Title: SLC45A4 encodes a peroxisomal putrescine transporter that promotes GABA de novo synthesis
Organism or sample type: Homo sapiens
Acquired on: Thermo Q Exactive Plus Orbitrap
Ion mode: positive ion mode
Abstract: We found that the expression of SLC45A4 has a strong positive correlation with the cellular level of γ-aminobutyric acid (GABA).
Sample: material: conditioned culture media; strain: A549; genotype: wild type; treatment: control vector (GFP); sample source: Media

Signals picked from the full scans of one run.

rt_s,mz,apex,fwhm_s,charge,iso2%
1003,302.196,4.1e4,10,-,-
1003,316.197,1.7e5,173,-,-
1003,89.071,1.6e5,717,-,-
1003,202.144,6.9e4,205,-,-
1003,185.129,6.5e4,212,-,-
1003,259.115,4.4e4,6,-,-
1003,112.112,4.1e4,19,-,-
1004,680.442,6.7e4,179,-,-
1004,451.288,5.4e4,5,-,-
1004,126.055,4.4e4,25,-,-
1004,228.159,3.8e4,15,-,-
1004,97.065,6.2e4,175,-,-
1004,95.086,5.4e4,169,-,-
1004,151.087,5.3e4,8,-,-
1004,191.091,5.0e4,412,-,-
1004,503.330,4.6e4,8,-,-
1004,216.159,4.2e4,6,-,-
1004,446.260,4.0e4,8,-,-
1004,224.121,3.9e4,5,-,-
1004,193.123,3.8e4,4,-,-
1005,97.040,1.7e5,452,-,-
1005,167.107,6.8e4,149,-,-
1005,220.118,6.0e4,648,-,-
1005,190.107,4.2e4,12,-,-
1005,206.102,4.1e4,12,-,-
1006,170.137,4.9e4,38,-,-
1006,203.053,4.6e4,40,-,-
1007,119.086,9.8e4,173,-,-
1007,219.123,9.4e4,174,-,-
1007,282.118,5.4e4,609,-,-
1007,126.066,4.0e4,4,-,-
1008,184.097,4.8e4,97,-,-
1008,244.191,1.5e5,172,-,-
1008,171.102,6.9e4,139,-,-
1008,207.159,3.9e4,8,-,-
1009,211.133,4.3e4,30,-,-
1009,150.113,4.3e4,28,-,-
1009,198.113,5.7e4,350,-,-
1009,124.040,4.3e4,32,-,-
1009,246.170,4.3e4,15,-,-
